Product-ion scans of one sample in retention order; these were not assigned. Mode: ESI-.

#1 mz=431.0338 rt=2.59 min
MAIN PEAKS | 282.9948	299.0272	341.0732	89.0416	431.0288
OTHER PEAKS | 398.9708	208.9766	336.0696	344.0031	207.8019

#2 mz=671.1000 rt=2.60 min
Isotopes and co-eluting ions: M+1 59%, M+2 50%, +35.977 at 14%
MAIN PEAKS | 490.9993
OTHER PEAKS | 490.9272	175.0010	109.8901	367.9445

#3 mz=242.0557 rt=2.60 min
MAIN PEAKS | 226.0259
OTHER PEAKS | 224.0284	225.0247	91.0207	93.0175	92.0201	92.9997	181.1601	74.9893	159.9795

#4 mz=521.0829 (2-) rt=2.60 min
MAIN PEAKS | 371.0659	89.0414	59.0124	340.9823
OTHER PEAKS | 521.0830	281.0160	299.0264	431.0334	282.9952	461.1174	339.0039	445.0837	415.0007	355.0347	398.9722	449.0457	389.0776	505.0553	357.0128	208.9761	373.0482	342.9636

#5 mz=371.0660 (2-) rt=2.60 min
MAIN PEAKS | 89.0414	223.0278
OTHER PEAKS | 149.0086	281.0155	371.0663	339.0020	282.9960	375.0283	160.2054	114.5608	147.6554	67.0488	98.1164	54.2781

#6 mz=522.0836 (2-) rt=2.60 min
MAIN PEAKS | 372.0664	89.0414	59.0124	522.0828	341.9836	371.0654
OTHER PEAKS | 432.0333	300.0276	340.9826	462.1152	282.9955	299.0272	282.0170	283.9961	281.0166	90.0408	416.0028	399.9704	356.0366	431.0320	340.0032	446.0850

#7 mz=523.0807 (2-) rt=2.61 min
MAIN PEAKS | 373.0643	89.0414	59.0124	523.0836
OTHER PEAKS | 342.9814	372.0672	433.0227	371.0654	463.1134	301.0250	417.0036	447.0871	451.0245	341.9813	340.9841	282.9933	284.9933	281.0151	225.1578	440.0445	103.8674	405.7730

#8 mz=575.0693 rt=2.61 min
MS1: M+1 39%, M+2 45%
MAIN PEAKS | 449.0423
OTHER PEAKS | 325.5798	358.9961	95.3885	303.4391	92.1525	54.1678	71.4577	74.0241	60.4071	74.2302

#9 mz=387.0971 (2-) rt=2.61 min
MAIN PEAKS | 149.0084	165.0399	297.0470
OTHER PEAKS | 92.9999	264.9851	299.0269	89.0415	91.0207	74.9894	88.7786	278.4778	368.7232	98.7806	56.2392	114.2540	88.2435	50.9903	53.5669	51.7967

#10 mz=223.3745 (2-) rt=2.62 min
MAIN PEAKS | 74.9893	149.0082	206.9963	92.9999	241.0398
OTHER PEAKS | 242.0377

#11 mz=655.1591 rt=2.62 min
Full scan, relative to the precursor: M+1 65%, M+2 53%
MAIN PEAKS | 91.0207	165.0398	223.0286	178.2137	256.1362

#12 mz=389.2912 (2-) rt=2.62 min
MAIN PEAKS | 299.0263	282.9951	208.9759
OTHER PEAKS | 266.9630	301.0051	59.0124	149.0084	373.0451	300.0276	283.9964	165.0403	281.0169	167.0369	317.0378	151.0050	89.0413	225.0076	147.0439	228.4487	218.8776	408.8012	284.9748

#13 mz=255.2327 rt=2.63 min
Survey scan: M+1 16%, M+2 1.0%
MAIN PEAKS | 255.2328

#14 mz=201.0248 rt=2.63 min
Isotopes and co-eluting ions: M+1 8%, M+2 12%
MAIN PEAKS | 59.0124
OTHER PEAKS | 201.0250	159.0140	157.0342

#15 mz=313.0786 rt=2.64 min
MAIN PEAKS | 91.0207
OTHER PEAKS | 74.9893	92.9999	297.0476	59.9658

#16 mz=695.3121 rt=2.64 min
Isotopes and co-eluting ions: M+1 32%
MAIN PEAKS | 59.0124
OTHER PEAKS | 88.9568	78.9574	165.2122	96.9329	53.0497

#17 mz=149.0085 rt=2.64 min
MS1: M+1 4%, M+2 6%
MAIN PEAKS | 149.0085
OTHER PEAKS | 74.9893	92.9999	59.9659	131.0781

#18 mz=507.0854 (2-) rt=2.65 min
MAIN PEAKS | 371.0663	89.0414	225.0071
OTHER PEAKS | 59.0123	281.0168	461.1172	339.0042	282.9952	445.0829	299.0270	416.9773	355.0382	208.9761	498.6945	243.0185	227.1368	108.7821	70.7206	83.6415

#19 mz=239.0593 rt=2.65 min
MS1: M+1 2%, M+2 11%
MAIN PEAKS | 223.0279
OTHER PEAKS | 91.0207	74.9893	92.9999	149.0087	206.9959

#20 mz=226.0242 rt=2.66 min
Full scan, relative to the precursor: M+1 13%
MAIN PEAKS | 226.0259
OTHER PEAKS | 209.9749	209.9952	92.9997	94.9966	151.0044	150.0082	93.9990	152.0068	74.9893	76.9863

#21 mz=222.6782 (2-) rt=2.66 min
MAIN PEAKS | 74.9893	149.0084	92.9999	206.9961	241.0391

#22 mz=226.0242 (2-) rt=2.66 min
MAIN PEAKS | 226.0257
OTHER PEAKS | 244.0365	209.9937	209.9754	74.9892	92.9998	151.0051	150.0073	215.7070	94.9964	148.6865	84.6371	111.8332	177.8590	65.5145	92.1024	56.6789	68.1968	56.1199	56.7967

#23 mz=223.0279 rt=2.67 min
MAIN PEAKS | 223.0279
OTHER PEAKS | 74.9892	149.0085	92.9998	206.9960

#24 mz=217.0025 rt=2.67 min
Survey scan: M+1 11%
MAIN PEAKS | 59.0124	174.9914
OTHER PEAKS | 217.0024	136.0233	77.8802	142.8786	85.8795

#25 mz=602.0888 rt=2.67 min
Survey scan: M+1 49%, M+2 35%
MAIN PEAKS | 61.9869
OTHER PEAKS | 421.9592	420.9569	465.4711	591.2052	219.1990	83.9611	54.9005

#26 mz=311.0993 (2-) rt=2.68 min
MAIN PEAKS | 311.0993	89.0414
OTHER PEAKS | 221.0489	279.0374	223.0284	149.0082	106.6562	307.1827	217.3964	84.5786	53.1136	85.0884	159.5381	130.0864	74.3810	57.6082

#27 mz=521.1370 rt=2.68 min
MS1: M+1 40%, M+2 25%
MAIN PEAKS | 371.0661	89.0414	59.0124	340.9826
OTHER PEAKS | 282.9949	431.0326	281.0157	299.0256	461.1136	339.0029	415.0016	445.0862	398.9694	357.0156	505.0524	342.9628	355.0335	458.7259	268.9467	150.1083	289.7347

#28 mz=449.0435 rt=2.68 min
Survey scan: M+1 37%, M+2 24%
MAIN PEAKS | 449.0431	342.9619	268.9432	358.9930	377.0032
OTHER PEAKS | 340.9835	433.0139	89.0412	416.9794	360.9728	282.9951	227.0041	225.0070	431.0317	266.9645	91.0207	299.0249	344.9435	236.7296	331.9746	84.8723

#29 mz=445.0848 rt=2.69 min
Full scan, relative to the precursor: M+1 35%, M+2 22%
MAIN PEAKS | 89.0414	355.0347	445.0848
OTHER PEAKS | 282.9958	339.0027	357.0137	264.9852	111.9296	141.0308

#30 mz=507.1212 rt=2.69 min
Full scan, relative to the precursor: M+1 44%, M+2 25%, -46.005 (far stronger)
MAIN PEAKS | 371.0664	89.0415	281.0153
OTHER PEAKS | 225.0075	461.1121	339.0026	299.0267	59.0124	282.9955	416.9814	445.0849	208.9762	88.9273	147.1322	57.9166	63.9561	94.8821	95.0914

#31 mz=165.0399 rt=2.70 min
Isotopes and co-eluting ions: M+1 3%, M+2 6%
MAIN PEAKS | 149.0084
OTHER PEAKS | 165.0399	74.9893	92.9999	91.0206	150.0082

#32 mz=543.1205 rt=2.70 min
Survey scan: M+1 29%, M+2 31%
MAIN PEAKS | 371.0666	89.0414
OTHER PEAKS | 445.0842	464.8684	281.0166	328.6975	95.9444	208.0888

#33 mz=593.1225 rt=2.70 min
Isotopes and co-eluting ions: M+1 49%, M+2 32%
MAIN PEAKS | 89.0413	593.1255	340.9834	431.0312
OTHER PEAKS | 281.9404	90.0812	334.7814	405.1473	284.7032	354.8890	75.9738	131.1638	68.8845

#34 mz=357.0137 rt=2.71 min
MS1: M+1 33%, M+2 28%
MAIN PEAKS | 357.0150	297.0468
OTHER PEAKS | 315.0593	106.9958	71.0739	60.9236	66.9878

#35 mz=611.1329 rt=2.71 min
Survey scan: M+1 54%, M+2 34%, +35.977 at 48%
MAIN PEAKS | 521.0829	340.9825	431.0335	89.0414
OTHER PEAKS | 415.0032	282.9960	398.9689	449.0388	274.9342	322.7085	154.0080	187.0289	89.9564	57.0010	107.9392	65.9835	53.9819	53.9110

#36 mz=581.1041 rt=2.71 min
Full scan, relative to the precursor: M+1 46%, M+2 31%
MAIN PEAKS | 521.0823	340.9831	431.0318	89.0413
OTHER PEAKS | 490.9981	282.9951	223.0278	91.0206	449.0437	398.9690	299.0260	59.0124	342.9631	415.0019	172.9863	106.8458

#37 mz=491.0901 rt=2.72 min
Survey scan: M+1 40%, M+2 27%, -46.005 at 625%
MAIN PEAKS | 449.0439	358.9930	342.9606	268.9432	491.0894
OTHER PEAKS | 377.0029	310.9905	340.9828	305.3159	188.8934	134.0440	189.8784	89.0411	66.9623

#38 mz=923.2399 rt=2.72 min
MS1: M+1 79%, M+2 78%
MAIN PEAKS | 371.0659	89.0414	461.1158
OTHER PEAKS | 281.0164	445.0849	299.0262	282.9954	339.0034	355.0352	389.0777	357.0110	593.1243	813.7629	510.5040	137.8608

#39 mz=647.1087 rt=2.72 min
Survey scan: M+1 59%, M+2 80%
MAIN PEAKS | 521.0803	340.9837
OTHER PEAKS | 431.0296	374.7524

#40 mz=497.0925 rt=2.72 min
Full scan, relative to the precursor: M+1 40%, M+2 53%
MAIN PEAKS | 333.2173	472.1869	116.8474	450.3777

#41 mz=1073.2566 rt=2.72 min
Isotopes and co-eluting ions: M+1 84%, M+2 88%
MAIN PEAKS | 521.0825	340.9812
OTHER PEAKS | 282.9994	820.6333	415.0045	516.2108	750.5282	926.7542	104.8721	103.8578	127.1634

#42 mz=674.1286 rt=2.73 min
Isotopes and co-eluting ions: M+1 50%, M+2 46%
MAIN PEAKS | 61.9869
OTHER PEAKS | 493.9984	637.1348	92.0874

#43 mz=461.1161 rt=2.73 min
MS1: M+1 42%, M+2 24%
MAIN PEAKS | 371.0660	89.0414	281.0158
OTHER PEAKS | 339.0042	445.0841	355.0346	282.9957	264.9845	223.0291	461.1153	357.0127	375.0224	353.3907	221.1366	64.9196

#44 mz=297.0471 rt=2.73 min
MAIN PEAKS | 297.0472	149.0085	264.9847	281.0160
OTHER PEAKS | 282.9946	223.0279	74.9893	92.9998	89.0414	236.7908	64.0115	80.0968

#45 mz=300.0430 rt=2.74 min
MAIN PEAKS | 283.9941
OTHER PEAKS | 151.0052	267.9863	150.0085	149.0081	152.0053

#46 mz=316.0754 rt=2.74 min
MAIN PEAKS | 91.0207	93.0176	92.0196
OTHER PEAKS | 93.0001	74.9893	92.0245	93.0243	94.9970	75.9888	224.0290	93.9995	76.9866	88.0366	72.9845	68.9377	50.9027

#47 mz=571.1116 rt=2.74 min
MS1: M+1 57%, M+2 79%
MAIN PEAKS | 417.8896	130.0584	92.9116	90.1043

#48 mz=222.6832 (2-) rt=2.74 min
MAIN PEAKS | 74.9893	149.0082	93.0000	206.9969
OTHER PEAKS | 241.0387

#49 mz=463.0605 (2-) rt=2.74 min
MAIN PEAKS | 373.0641	89.0414
OTHER PEAKS | 283.0149	371.0658	341.0019	372.0668	447.0821	91.0382	281.0158	357.0340	282.0172	90.0401	284.9926	90.0451	359.0104	339.0030	266.9825	340.0010	264.9850	283.9946	225.0258	223.0280

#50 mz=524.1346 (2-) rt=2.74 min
MAIN PEAKS | 343.9827	89.0414	342.9826	434.0312	341.9843	374.0634	417.9992	61.9869	340.9832
OTHER PEAKS | 59.0123	401.9707	90.0408	508.0485	433.0316	373.0638	284.9928	347.7924	417.0009	517.7905	310.7938	361.9933	91.0383

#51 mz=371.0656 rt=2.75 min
MAIN PEAKS | 89.0414	223.0279
OTHER PEAKS | 371.0668	281.0164	149.0083	339.0036	264.9843	282.9953	311.0977	355.0333

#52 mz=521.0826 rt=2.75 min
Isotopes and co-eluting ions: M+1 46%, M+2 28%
MAIN PEAKS | 340.9826	89.0414	521.0828	431.0327	371.0657
OTHER PEAKS | 415.0019	282.9951	59.0124	398.9704	299.0271	281.0151	342.9627	505.0538	449.0423	266.9660	268.9453	345.6597	433.0118	445.0906	461.1165	223.0282	146.9212

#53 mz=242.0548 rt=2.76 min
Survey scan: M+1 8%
MAIN PEAKS | 226.0259
OTHER PEAKS | 224.0284	225.0247	91.0207	92.0203	93.0176	74.9893	93.0003	225.1506

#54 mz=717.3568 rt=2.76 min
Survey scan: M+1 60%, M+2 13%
MAIN PEAKS | 371.0666	89.0415	255.2323
OTHER PEAKS | 672.8536	479.1259	100.0009	167.1575	281.0166	220.1128	88.9046	87.9252

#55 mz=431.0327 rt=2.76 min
MAIN PEAKS | 282.9955	299.0272	341.0725	431.0340	340.9843	89.0416
OTHER PEAKS | 398.9713	149.0084	389.0709	371.0697	266.9657	234.9122	297.8866	253.2541	162.8982

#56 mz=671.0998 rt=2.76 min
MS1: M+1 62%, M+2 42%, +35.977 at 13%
MAIN PEAKS | 490.9997
OTHER PEAKS | 418.9589

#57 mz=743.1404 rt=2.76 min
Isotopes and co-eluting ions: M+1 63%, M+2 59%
MAIN PEAKS | 491.0019	89.0416	653.0884
OTHER PEAKS | 565.0215	390.4179	728.0592	330.7910	470.7403

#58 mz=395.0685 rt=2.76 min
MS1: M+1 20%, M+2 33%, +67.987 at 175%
MAIN PEAKS | 247.0318	205.0202
OTHER PEAKS | 259.7362	334.8170	223.7687	176.9988	224.7917	151.0650	63.0249

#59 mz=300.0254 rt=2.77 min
MAIN PEAKS | 283.9943
OTHER PEAKS | 267.9831	300.0228	151.0056	149.0087	208.9746	150.0096	244.7409

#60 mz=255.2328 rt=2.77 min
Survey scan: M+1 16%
MAIN PEAKS | 255.2328

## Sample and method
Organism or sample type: Homo sapiens
Mass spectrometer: Thermo Scientific Q Exactive Orbitrap
Method: lipidomics negative mode
Material: cerebrospinal fluid
Clinical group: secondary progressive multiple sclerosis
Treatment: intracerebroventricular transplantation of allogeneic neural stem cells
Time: run-in end (before transplantation)
Run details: time group: REND
Dataset: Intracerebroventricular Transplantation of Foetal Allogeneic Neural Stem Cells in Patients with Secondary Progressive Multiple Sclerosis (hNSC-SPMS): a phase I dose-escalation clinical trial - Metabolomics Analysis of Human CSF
